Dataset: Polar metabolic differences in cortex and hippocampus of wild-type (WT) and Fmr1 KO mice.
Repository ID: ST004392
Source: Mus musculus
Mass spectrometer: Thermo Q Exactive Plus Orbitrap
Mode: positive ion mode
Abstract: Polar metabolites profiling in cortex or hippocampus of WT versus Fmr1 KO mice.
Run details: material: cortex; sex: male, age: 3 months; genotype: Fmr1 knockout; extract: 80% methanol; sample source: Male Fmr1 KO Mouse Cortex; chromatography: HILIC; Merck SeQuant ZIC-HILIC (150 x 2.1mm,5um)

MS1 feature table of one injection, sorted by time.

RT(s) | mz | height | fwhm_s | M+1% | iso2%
333 | 171.100 | 1.0e5 | 10 | - | -
333 | 121.072 | 8.8e4 | 13 | - | -
335 | 652.517 | 4.0e5 | 23 | - | -
335 | 76.076 | 2.8e5 | 21 | - | -
336 | 382.147 | 2.2e5 | 30 | - | -
336 | 789.412 | 1.7e5 | 13 | - | -
336 | 232.191 | 9.3e4 | 21 | - | -
337 | 116.071 | 5.5e5 | 39 | - | -
337 | 106.087 | 1.6e5 | 27 | - | -
337 | 321.202 | 1.3e5 | 19 | - | -
337 | 509.160 | 8.2e4 | 20 | - | -
337 | 183.074 | 8.0e4 | 10 | - | -
339 | 652.213 | 5.8e5 | 9 | - | -
339 | 118.082 | 4.7e5 | 13 | - | -
339 | 625.288 | 3.8e5 | 24 | - | -
339 | 502.157 | 2.7e5 | 33 | - | -
339 | 581.132 | 1.2e5 | 24 | - | -
339 | 204.027 | 1.1e5 | 10 | - | -
339 | 186.087 | 8.2e4 | 16 | - | -
340 | 152.057 | 2.0e5 | 17 | - | -
340 | 417.376 | 1.0e5 | 99 | - | -
340 | 233.113 | 9.7e4 | 13 | - | -
342 | 714.232 | 4.0e5 | 11 | - | -
342 | 652.430 | 3.8e5 | 17 | - | -
342 | 750.041 | 3.0e5 | 10 | - | -
342 | 714.517 | 2.2e5 | 27 | - | -
343 | 744.679 | 2.7e5 | 14 | - | -
343 | 652.126 | 1.9e5 | 11 | - | -
343 | 110.072 | 1.5e5 | 24 | - | -
343 | 275.160 | 1.2e5 | 13 | - | -
343 | 274.092 | 1.1e5 | 24 | - | -
345 | 239.106 | 5.3e5 | 13 | - | -
345 | 652.170 | 4.2e5 | 20 | - | -
345 | 137.055 | 2.6e5 | 19 | - | -
345 | 789.361 | 1.7e5 | 23 | - | -
345 | 94.040 | 1.4e5 | 19 | - | -
345 | 80.050 | 1.2e5 | 74 | - | -
346 | 130.086 | 5.1e5 | 20 | - | -
346 | 625.204 | 5.1e5 | 10 | - | -
346 | 682.040 | 4.7e5 | 16 | - | -
346 | 682.177 | 2.9e5 | 16 | - | -
346 | 744.584 | 2.9e5 | 26 | - | -
346 | 87.100 | 2.6e5 | 40 | - | -
346 | 372.151 | 2.0e5 | 24 | - | -
346 | 652.606 | 1.8e5 | 10 | - | -
346 | 652.648 | 1.6e5 | 13 | - | -
346 | 214.099 | 1.4e5 | 72 | - | -
346 | 213.094 | 1.1e5 | 9 | - | -
346 | 327.141 | 9.3e4 | 7 | - | -
347 | 328.136 | 5.1e5 | 30 | - | -
347 | 146.980 | 4.7e5 | 9 | - | -
347 | 141.139 | 4.0e5 | 158 | - | -
347 | 744.632 | 4.0e5 | 13 | - | -
347 | 682.084 | 3.6e5 | 20 | - | -
347 | 342.177 | 2.8e5 | 13 | - | -
347 | 789.623 | 2.6e5 | 16 | - | -
347 | 125.071 | 1.3e5 | 66 | - | -
347 | 373.061 | 9.5e4 | 19 | - | -
349 | 714.328 | 4.4e5 | 19 | - | -
349 | 184.064 | 3.3e5 | 16 | - | -
349 | 749.943 | 3.2e5 | 24 | - | -
349 | 357.188 | 1.1e5 | 27 | - | -
349 | 171.138 | 1.0e5 | 56 | - | -
349 | 120.019 | 9.2e4 | 19 | - | -
350 | 714.184 | 2.0e5 | 17 | - | -
350 | 749.842 | 2.0e5 | 7 | - | -
350 | 270.085 | 1.9e5 | 19 | - | -
350 | 87.027 | 1.7e5 | 19 | - | -
350 | 368.192 | 8.9e4 | 13 | - | -
352 | 175.071 | 3.8e5 | 19 | - | -
352 | 137.028 | 3.3e5 | 10 | - | -
352 | 118.099 | 1.5e5 | 20 | - | -
353 | 625.162 | 4.8e5 | 10 | - | -
353 | 749.894 | 3.2e5 | 20 | - | -
353 | 137.061 | 2.6e5 | 12 | - | -
353 | 280.162 | 1.0e5 | 52 | - | -
355 | 750.043 | 3.2e5 | 22 | - | -
355 | 258.108 | 3.0e5 | 19 | - | -
355 | 144.081 | 2.5e5 | 23 | - | -
355 | 479.149 | 2.2e5 | 24 | - | -
355 | 749.737 | 2.1e5 | 10 | - | -
355 | 137.030 | 2.0e5 | 20 | - | -
355 | 213.094 | 1.2e5 | 48 | - | -
355 | 284.160 | 1.2e5 | 29 | - | -
356 | 714.565 | 4.1e5 | 9 | - | -
356 | 184.181 | 3.1e5 | 183 | - | -
356 | 714.279 | 2.7e5 | 33 | - | -
356 | 681.721 | 1.7e5 | 27 | - | -
356 | 373.322 | 8.7e4 | 40 | - | -
358 | 714.375 | 5.5e5 | 23 | - | -
358 | 146.060 | 5.3e5 | 19 | - | -
358 | 126.066 | 4.3e5 | 19 | - | -
358 | 652.300 | 3.9e5 | 12 | - | -
358 | 789.307 | 2.7e5 | 10 | - | -
358 | 313.052 | 2.2e5 | 36 | - | -
358 | 132.081 | 1.9e5 | 16 | - | -
358 | 833.326 | 1.6e5 | 12 | - | -
358 | 170.060 | 1.3e5 | 14 | - | -
359 | 681.996 | 4.8e5 | 6 | - | -
359 | 171.076 | 3.9e5 | 22 | - | -
359 | 159.092 | 3.2e5 | 19 | - | -
359 | 143.082 | 1.5e5 | 25 | - | -
359 | 134.118 | 1.2e5 | 30 | - | -
359 | 293.075 | 1.1e5 | 13 | - | -
360 | 118.065 | 3.8e5 | 20 | - | -
360 | 227.043 | 1.2e5 | 17 | - | -
360 | 249.061 | 1.0e5 | 9 | - | -
362 | 129.066 | 4.4e5 | 26 | - | -
362 | 104.107 | 2.9e5 | 14 | - | -
362 | 367.143 | 2.8e5 | 26 | - | -
362 | 750.144 | 2.1e5 | 27 | - | -
362 | 147.076 | 2.0e5 | 32 | - | -
362 | 138.060 | 1.6e5 | 16 | - | -
362 | 833.214 | 1.2e5 | 17 | - | -
362 | 128.071 | 1.2e5 | 46 | - | -
362 | 117.103 | 8.9e4 | 14 | - | -
362 | 178.086 | 8.6e4 | 12 | - | -
362 | 89.071 | 8.5e4 | 10 | - | -
363 | 534.155 | 3.1e5 | 14 | - | -
363 | 714.518 | 3.0e5 | 9 | - | -
363 | 682.131 | 2.7e5 | 19 | - | -
363 | 234.145 | 2.1e5 | 19 | - | -
363 | 789.518 | 2.0e5 | 13 | - | -
363 | 714.136 | 1.9e5 | 22 | - | -
363 | 251.070 | 8.4e4 | 10 | - | -
365 | 166.086 | 2.9e5 | 29 | - | -
365 | 227.079 | 2.2e5 | 14 | - | -
365 | 750.094 | 2.2e5 | 17 | - | -
365 | 600.117 | 1.3e5 | 10 | - | -
365 | 223.012 | 9.5e4 | 12 | - | -
365 | 161.092 | 9.2e4 | 14 | - | -
366 | 162.022 | 5.4e5 | 26 | - | -
366 | 681.858 | 4.5e5 | 30 | - | -
366 | 156.065 | 2.1e5 | 20 | - | -
366 | 76.022 | 1.5e5 | 26 | - | -
366 | 683.950 | 1.4e5 | 22 | - | -
366 | 176.038 | 1.3e5 | 13 | - | -
366 | 205.087 | 1.1e5 | 9 | - | -
366 | 125.107 | 6.2e4 | 12 | - | -
368 | 416.373 | 3.7e5 | 229 | - | -
368 | 600.236 | 3.0e5 | 16 | - | -
368 | 106.050 | 2.2e5 | 19 | - | -
368 | 227.064 | 1.3e5 | 13 | - | -
368 | 120.081 | 1.0e5 | 35 | - | -
368 | 232.118 | 9.5e4 | 23 | - | -
368 | 683.993 | 7.9e4 | 13 | - | -
368 | 246.079 | 7.3e4 | 9 | - | -
368 | 110.060 | 6.8e4 | 16 | - | -
369 | 199.064 | 1.7e5 | 23 | - | -
369 | 90.055 | 8.0e4 | 20 | - | -
371 | 652.387 | 4.7e5 | 22 | - | -
371 | 681.814 | 4.3e5 | 32 | - | -
371 | 282.049 | 4.0e5 | 29 | - | -
371 | 357.152 | 1.7e5 | 23 | - | -
371 | 246.164 | 1.3e5 | 23 | - | -
371 | 119.016 | 1.3e5 | 16 | - | -
371 | 194.102 | 1.0e5 | 33 | - | -
371 | 181.044 | 7.2e4 | 13 | - | -
371 | 324.217 | 6.9e4 | 14 | - | -
371 | 120.102 | 6.7e4 | 14 | - | -
372 | 681.904 | 4.2e5 | 10 | - | -
372 | 112.047 | 1.7e5 | 10 | - | -
372 | 710.786 | 1.6e5 | 19 | - | -
372 | 205.082 | 1.6e5 | 23 | - | -
372 | 477.162 | 9.4e4 | 23 | - | -
373 | 119.086 | 5.3e5 | 53 | - | -
373 | 150.077 | 3.8e5 | 23 | - | -
373 | 148.060 | 2.5e5 | 23 | - | -
373 | 744.633 | 1.4e5 | 12 | - | -
373 | 131.162 | 9.9e4 | 49 | - | -
373 | 111.044 | 8.8e4 | 42 | - | -
375 | 139.050 | 5.4e5 | 20 | - | -
375 | 455.180 | 2.4e5 | 26 | - | -
375 | 509.160 | 1.8e5 | 20 | - | -
375 | 653.647 | 1.5e5 | 13 | - | -
375 | 714.184 | 1.2e5 | 9 | - | -
375 | 781.861 | 1.1e5 | 25 | - | -
375 | 245.090 | 9.8e4 | 13 | - | -
376 | 134.081 | 4.9e5 | 22 | - | -
376 | 113.048 | 2.9e5 | 20 | - | -
376 | 232.094 | 1.6e5 | 16 | - | -
376 | 348.067 | 1.0e5 | 14 | - | -
376 | 146.081 | 9.2e4 | 20 | - | -
376 | 169.097 | 7.5e4 | 28 | - | -
376 | 356.999 | 6.8e4 | 10 | - | -
376 | 162.113 | 6.7e4 | 9 | - | -
376 | 316.103 | 6.7e4 | 10 | - | -
378 | 95.024 | 2.6e5 | 19 | - | -
378 | 205.118 | 2.1e5 | 17 | - | -
378 | 192.050 | 1.7e5 | 42 | - | -
378 | 261.144 | 1.2e5 | 22 | - | -
378 | 94.040 | 1.2e5 | 16 | - | -
378 | 193.134 | 9.6e4 | 40 | - | -
378 | 600.398 | 9.2e4 | 13 | - | -
378 | 180.052 | 8.1e4 | 20 | - | -
378 | 178.036 | 7.5e4 | 23 | - | -
379 | 170.970 | 3.5e5 | 20 | - | -
379 | 222.097 | 3.1e5 | 39 | - | -
379 | 185.165 | 1.8e5 | 35 | - | -
379 | 265.014 | 1.3e5 | 14 | - | -
